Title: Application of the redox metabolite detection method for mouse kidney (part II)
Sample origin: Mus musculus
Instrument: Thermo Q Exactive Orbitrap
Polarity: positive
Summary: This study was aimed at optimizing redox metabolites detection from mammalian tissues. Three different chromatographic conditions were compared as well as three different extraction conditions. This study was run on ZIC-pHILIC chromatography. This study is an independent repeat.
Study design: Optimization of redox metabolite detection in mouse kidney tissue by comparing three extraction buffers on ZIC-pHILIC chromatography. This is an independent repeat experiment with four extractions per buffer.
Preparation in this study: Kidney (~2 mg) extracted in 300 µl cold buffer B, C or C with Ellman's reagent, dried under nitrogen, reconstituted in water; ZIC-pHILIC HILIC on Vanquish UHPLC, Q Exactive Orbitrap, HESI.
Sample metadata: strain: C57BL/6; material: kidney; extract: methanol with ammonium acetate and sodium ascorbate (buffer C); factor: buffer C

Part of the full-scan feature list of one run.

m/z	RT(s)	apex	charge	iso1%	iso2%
186.160	455	7.6e4	-	-	-
156.029	457	5.5e5	-	-	-
213.123	457	2.6e5	-	-	-
291.064	457	1.9e5	-	-	-
267.137	457	1.1e5	-	-	-
273.053	457	9.5e4	-	-	-
269.149	458	8.0e5	1	15	-
291.118	458	4.0e5	-	-	-
302.160	458	3.1e5	-	-	-
260.160	458	2.3e5	-	-	-
147.076	458	1.7e5	-	-	-
308.020	458	7.8e4	-	-	-
424.151	458	7.6e4	-	-	-
219.134	460	9.6e5	-	-	-
256.092	460	8.2e5	-	-	-
314.182	460	6.8e5	1	15	-
218.113	460	6.8e5	-	-	-
292.046	460	4.7e5	-	-	-
331.161	460	2.2e5	-	-	-
134.081	460	1.5e5	-	-	-
329.061	461	3.4e5	-	-	-
403.172	461	1.7e5	-	-	-
230.102	461	1.4e5	-	-	-
189.087	463	4.3e5	-	-	-
192.080	463	2.1e5	-	-	-
235.046	463	1.8e5	-	-	-
351.043	463	1.0e5	-	-	-
256.081	463	7.3e4	-	-	-
224.058	464	9.1e5	-	-	-
246.108	464	2.8e5	-	-	-
420.198	464	2.6e5	-	-	-
262.128	464	2.5e5	-	-	-
379.098	464	2.3e5	-	-	-
422.028	464	2.3e5	-	-	-
243.145	464	2.1e5	-	-	-
320.091	464	2.0e5	-	-	-
150.076	464	1.8e5	-	-	-
302.134	464	1.6e5	-	-	-
517.429	464	1.5e5	-	-	-
230.113	464	1.4e5	-	-	-
412.182	464	1.3e5	-	-	-
100.076	464	1.2e5	-	-	-
171.076	464	1.2e5	-	-	-
404.042	464	1.1e5	-	-	-
246.040	464	8.0e4	-	-	-
260.124	464	7.8e4	-	-	-
244.079	466	8.5e5	-	-	-
220.081	466	7.7e5	-	-	-
144.065	466	7.6e5	-	-	-
366.133	466	6.5e5	-	-	-
237.108	466	6.4e5	-	-	-
327.068	466	6.0e5	-	-	-
138.055	466	4.0e5	-	-	-
276.144	466	3.8e5	-	-	-
177.087	466	3.7e5	-	-	-
231.170	466	2.7e5	-	-	-
235.128	466	2.1e5	-	-	-
164.057	466	1.4e5	-	-	-
201.051	466	1.4e5	-	-	-
202.071	466	1.2e5	-	-	-
126.055	466	1.2e5	-	-	-
334.160	466	1.1e5	-	-	-
240.142	466	1.1e5	-	-	-
371.315	466	7.9e4	-	-	-
132.102	467	7.9e5	-	-	-
260.074	467	6.0e5	-	-	-
122.081	467	4.2e5	-	-	-
214.091	467	3.0e5	-	-	-
286.139	467	2.0e5	-	-	-
123.040	467	1.8e5	-	-	-
402.144	467	1.4e5	-	-	-
255.118	467	1.4e5	-	-	-
162.056	469	1.0e6	-	-	-
274.035	469	2.1e5	-	-	-
142.050	469	1.8e5	-	-	-
89.107	469	9.0e4	-	-	-
248.124	470	7.5e5	-	-	-
173.092	470	6.2e5	-	-	-
393.095	470	5.9e5	-	-	-
278.087	470	3.3e5	-	-	-
242.114	470	3.0e5	-	-	-
281.080	470	2.6e5	-	-	-
284.135	470	1.7e5	-	-	-
376.153	470	1.7e5	-	-	-
269.124	470	1.4e5	-	-	-
261.054	472	1.0e6	-	-	-
185.055	472	3.8e5	-	-	-
582.201	472	2.7e5	-	-	-
321.093	472	2.2e5	-	-	-
252.090	472	1.7e5	-	-	-
208.093	472	1.6e5	-	-	-
322.143	472	1.5e5	-	-	-
209.003	473	7.7e5	-	-	-
102.091	473	4.8e5	-	-	-
225.048	473	2.9e5	-	-	-
207.098	473	2.3e5	-	-	-
277.199	473	2.0e5	-	-	-
161.887	473	1.7e5	-	-	-
403.232	473	1.6e5	-	-	-
100.112	475	3.8e5	-	-	-
147.022	475	2.4e5	-	-	-
103.039	475	2.2e5	-	-	-
85.028	475	2.1e5	-	-	-
136.062	476	4.9e5	-	-	-
209.059	476	3.7e5	-	-	-
169.035	476	3.5e5	-	-	-
161.130	476	3.5e5	-	-	-
243.108	476	2.9e5	-	-	-
395.017	476	2.8e5	-	-	-
244.129	478	7.8e5	-	-	-
228.196	478	3.6e5	-	-	-
288.144	478	2.4e5	-	-	-
383.094	478	2.3e5	-	-	-
411.223	478	2.2e5	-	-	-
91.769	478	1.6e5	-	-	-
314.171	479	5.3e5	-	-	-
231.134	479	2.8e5	-	-	-
296.097	479	2.6e5	-	-	-
160.079	479	2.5e5	-	-	-
162.395	479	2.4e5	-	-	-
161.831	479	2.1e5	-	-	-
136.061	480	7.7e5	-	-	-
246.144	480	7.6e5	-	-	-
238.092	480	2.3e5	-	-	-
155.045	482	6.7e5	-	-	-
810.132	482	6.6e5	-	-	-
332.170	482	5.0e5	-	-	-
172.133	482	3.4e5	-	-	-
112.076	482	3.3e5	-	-	-
713.065	482	2.7e5	-	-	-
447.050	482	2.5e5	-	-	-
213.063	482	2.2e5	-	-	-
161.038	482	2.0e5	-	-	-
407.110	483	8.7e5	-	-	-
289.139	483	7.5e5	-	-	-
259.129	483	6.7e5	-	-	-
173.056	483	4.6e5	-	-	-
334.139	483	4.0e5	-	-	-
715.062	483	2.5e5	-	-	-
317.170	483	2.3e5	-	-	-
359.204	483	1.8e5	-	-	-
968.362	483	1.6e5	-	-	-
162.149	483	1.5e5	-	-	-
370.172	485	9.3e5	-	-	-
596.216	485	3.5e5	-	-	-
134.027	485	2.9e5	-	-	-
219.174	485	2.7e5	-	-	-
291.021	485	2.6e5	-	-	-
195.037	485	2.3e5	-	-	-
195.102	485	2.1e5	-	-	-
176.105	485	1.8e5	-	-	-
334.160	485	1.7e5	-	-	-
302.135	485	1.7e5	-	-	-
239.066	485	1.4e5	-	-	-
320.170	485	9.3e4	-	-	-
197.089	486	6.4e5	-	-	-
274.187	486	6.3e5	-	-	-
303.118	486	3.1e5	-	-	-
218.973	486	3.0e5	-	-	-
381.117	486	2.7e5	-	-	-
172.116	486	2.0e5	-	-	-
431.141	486	1.7e5	-	-	-
254.069	486	1.4e5	-	-	-
421.335	486	1.4e5	-	-	-
139.112	486	1.4e5	-	-	-
173.021	486	1.3e5	-	-	-
235.046	486	1.1e5	-	-	-
289.150	488	2.9e5	-	-	-
194.085	488	2.7e5	-	-	-
214.091	488	2.3e5	-	-	-
544.457	488	2.1e5	-	-	-
792.590	488	2.0e5	-	-	-
302.087	488	1.8e5	-	-	-
156.102	488	1.3e5	-	-	-
279.118	488	1.3e5	-	-	-
294.108	488	1.2e5	-	-	-
70.065	488	1.1e5	-	-	-
269.039	489	9.5e5	-	-	-
365.143	489	8.4e5	-	-	-
314.207	489	4.9e5	-	-	-
318.166	489	4.6e5	-	-	-
292.115	489	4.3e5	-	-	-
277.175	489	2.9e5	-	-	-
344.090	489	2.8e5	-	-	-
305.170	489	1.8e5	-	-	-
322.143	489	1.6e5	-	-	-
203.015	489	1.5e5	-	-	-
220.969	489	1.5e5	-	-	-
263.000	489	1.2e5	-	-	-
260.149	489	1.2e5	-	-	-
316.187	489	9.9e4	-	-	-
159.051	489	9.0e4	-	-	-
172.097	489	8.0e4	-	-	-
239.139	491	7.2e5	-	-	-
203.102	491	4.0e5	-	-	-
292.046	491	3.6e5	-	-	-
243.097	491	2.4e5	-	-	-
219.195	491	2.0e5	-	-	-
298.966	491	1.8e5	-	-	-
276.119	491	1.5e5	-	-	-
285.013	491	1.4e5	-	-	-
760.584	491	1.4e5	-	-	-
275.087	491	1.2e5	-	-	-
255.118	491	8.5e4	-	-	-
203.139	492	8.3e5	1	14	-
334.186	492	6.8e5	1	15	-
127.050	492	2.2e5	-	-	-
232.081	492	2.0e5	-	-	-
276.155	492	1.9e5	-	-	-
132.077	492	1.2e5	-	-	-
105.000	492	1.2e5	-	-	-
807.573	492	1.1e5	-	-	-
274.110	492	8.7e4	-	-	-
172.169	492	7.5e4	-	-	-
392.287	492	7.2e4	-	-	-
276.195	494	8.8e5	-	-	-
388.154	494	4.7e5	1	15	-
190.064	494	4.7e5	-	-	-
245.113	494	3.3e5	-	-	-
388.173	494	2.2e5	-	-	-
204.098	494	2.1e5	-	-	-
147.029	494	2.0e5	-	-	-
410.136	494	1.9e5	-	-	-
146.045	494	1.7e5	-	-	-
364.198	494	1.6e5	-	-	-
553.262	494	1.5e5	-	-	-
359.193	494	9.2e4	-	-	-
495.139	494	8.9e4	-	-	-
244.111	494	8.8e4	-	-	-
226.180	494	8.8e4	-	-	-
357.213	494	8.3e4	-	-	-
315.080	494	8.3e4	-	-	-
288.101	494	8.2e4	-	-	-
221.059	494	8.1e4	-	-	-
705.583	494	7.6e4	-	-	-
304.175	494	7.4e4	-	-	-
227.114	495	1.0e6	1	10	-
596.077	495	9.9e5	1	15	-
350.138	495	6.6e5	1	17	-
246.181	495	5.3e5	-	-	-
343.107	495	5.2e5	-	-	-
386.167	495	4.3e5	-	-	-
293.098	495	3.8e5	-	-	-
284.124	495	2.8e5	-	-	-
260.124	495	2.3e5	-	-	-
168.077	495	1.9e5	-	-	-
325.052	495	1.8e5	-	-	-
433.109	495	1.8e5	-	-	-
206.102	495	1.8e5	-	-	-
195.123	495	1.7e5	-	-	-
365.111	495	1.7e5	-	-	-
618.059	495	1.7e5	-	-	-
87.044	495	1.7e5	-	-	-
250.035	495	1.7e5	-	-	-
163.075	495	1.4e5	-	-	-
329.110	495	1.3e5	-	-	-
235.092	495	1.3e5	-	-	-
394.058	495	1.3e5	-	-	-
341.145	495	1.1e5	-	-	-
330.166	495	1.1e5	-	-	-
147.076	495	1.0e5	-	-	-
375.187	495	9.4e4	-	-	-
319.077	495	9.1e4	-	-	-
296.124	495	7.3e4	-	-	-
275.123	497	6.0e5	1	19	-
327.166	497	1.7e5	-	-	-
347.181	497	1.2e5	-	-	-
300.165	497	1.1e5	-	-	-
464.374	497	1.0e5	-	-	-
375.224	497	7.6e4	-	-	-
228.053	498	6.8e5	-	-	-
159.076	498	4.6e5	-	-	-
277.089	498	2.7e5	-	-	-
234.108	498	2.6e5	-	-	-
320.181	498	1.2e5	-	-	-
255.108	498	8.3e4	-	-	-
388.060	498	8.1e4	-	-	-
297.105	498	7.9e4	-	-	-
201.016	500	9.4e5	-	-	-
374.138	500	8.9e5	1	16	-
396.120	500	4.7e5	1	17	-
250.092	500	4.2e5	-	-	-
100.076	500	2.9e5	-	-	-
250.051	500	2.0e5	-	-	-
188.092	500	1.1e5	-	-	-
304.086	500	9.3e4	-	-	-
175.043	500	9.0e4	-	-	-
223.075	500	8.8e4	-	-	-
412.094	500	7.6e4	-	-	-
309.042	501	2.8e5	-	-	-
222.998	501	2.7e5	-	-	-
305.134	501	2.1e5	-	-	-
270.119	501	1.9e5	-	-	-
251.988	501	1.3e5	-	-	-
350.101	501	1.1e5	-	-	-
349.079	501	1.1e5	-	-	-
271.092	501	1.1e5	-	-	-
253.057	501	1.1e5	-	-	-
372.084	501	1.0e5	-	-	-
218.042	501	9.4e4	-	-	-
327.116	501	8.3e4	-	-	-
236.014	503	9.2e5	-	-	-
361.172	503	6.2e5	1	15	-
192.086	503	3.6e5	-	-	-
178.107	503	3.0e5	-	-	-
384.150	503	2.8e5	-	-	-
183.086	503	2.5e5	-	-	-
274.035	503	2.3e5	-	-	-
449.039	503	2.2e5	-	-	-
332.075	503	1.3e5	-	-	-
364.186	503	1.2e5	-	-	-
277.103	503	1.0e5	-	-	-
117.066	503	1.0e5	-	-	-
332.118	503	9.4e4	-	-	-
311.123	503	8.1e4	-	-	-
180.110	503	7.3e4	-	-	-
90.055	504	6.4e5	-	-	-
322.106	504	4.9e5	-	-	-
243.145	504	4.5e5	-	-	-
269.080	504	3.6e5	-	-	-
261.180	504	3.2e5	-	-	-
312.116	504	3.0e5	-	-	-
429.208	504	1.4e5	-	-	-
263.160	504	1.2e5	-	-	-
294.082	504	1.1e5	-	-	-
328.090	504	1.0e5	-	-	-
309.075	504	1.0e5	-	-	-
229.129	504	9.7e4	-	-	-
221.042	504	9.1e4	-	-	-
139.018	504	8.3e4	-	-	-
293.080	504	7.8e4	-	-	-
138.055	504	7.2e4	-	-	-
185.092	504	7.0e4	-	-	-
406.132	506	6.7e5	1	15	-
290.134	506	6.6e5	1	18	-
233.063	506	3.6e5	-	-	-
313.151	506	3.1e5	-	-	-
400.133	506	3.1e5	-	-	-
176.092	506	2.6e5	-	-	-
295.059	506	2.5e5	-	-	-
274.139	506	2.4e5	-	-	-
422.106	506	1.6e5	-	-	-
314.084	506	1.4e5	-	-	-
348.176	506	1.0e5	-	-	-
288.155	506	9.9e4	-	-	-
163.071	506	9.5e4	-	-	-
436.342	506	9.5e4	-	-	-
236.113	506	8.1e4	-	-	-
190.119	506	7.6e4	-	-	-
411.221	506	7.3e4	-	-	-
389.239	507	7.0e5	1	18	-
378.151	507	2.4e5	-	-	-
210.097	507	8.3e4	-	-	-
238.092	507	8.2e4	-	-	-
306.064	507	7.9e4	-	-	-
146.980	509	3.1e5	-	-	-
148.097	509	2.4e5	-	-	-
246.097	509	1.1e5	-	-	-
114.055	509	7.8e4	-	-	-
230.113	510	2.3e5	-	-	-
308.121	510	2.0e5	-	-	-
319.124	510	1.9e5	-	-	-
242.126	510	1.6e5	-	-	-
352.117	510	1.0e5	-	-	-
218.102	510	8.6e4	-	-	-
130.123	510	8.5e4	-	-	-
361.208	512	4.9e5	1	20	-
143.081	512	4.8e5	-	-	-
209.077	512	4.2e5	-	-	-
263.111	512	2.7e5	-	-	-
275.135	512	2.2e5	-	-	-
212.103	512	1.4e5	-	-	-
317.041	512	9.4e4	-	-	-
258.118	512	8.5e4	-	-	-
223.081	512	8.0e4	-	-	-
144.982	513	6.9e5	-	-	-
299.135	513	5.7e5	1	14	-
234.077	513	5.1e5	-	-	-
244.129	513	4.9e5	-	-	-
370.172	513	4.4e5	1	17	-
454.192	513	3.3e5	1	22	-
658.250	513	1.3e5	-	-	-
248.016	513	1.2e5	-	-	-
89.107	513	1.1e5	-	-	-
537.166	513	1.1e5	-	-	-
265.103	513	1.0e5	-	-	-
342.166	513	1.0e5	-	-	-
492.122	513	8.7e4	-	-	-
255.008	513	8.2e4	-	-	-
151.112	513	8.1e4	-	-	-
241.022	513	8.1e4	-	-	-
147.168	513	7.3e4	-	-	-
263.074	515	9.6e5	1	11	-
225.048	515	7.3e5	-	-	-
187.108	515	5.6e5	-	-	-
227.100	515	2.8e5	-	-	-
202.068	515	2.0e5	-	-	-
230.006	515	1.8e5	-	-	-
274.092	515	1.6e5	-	-	-
199.169	515	1.5e5	-	-	-
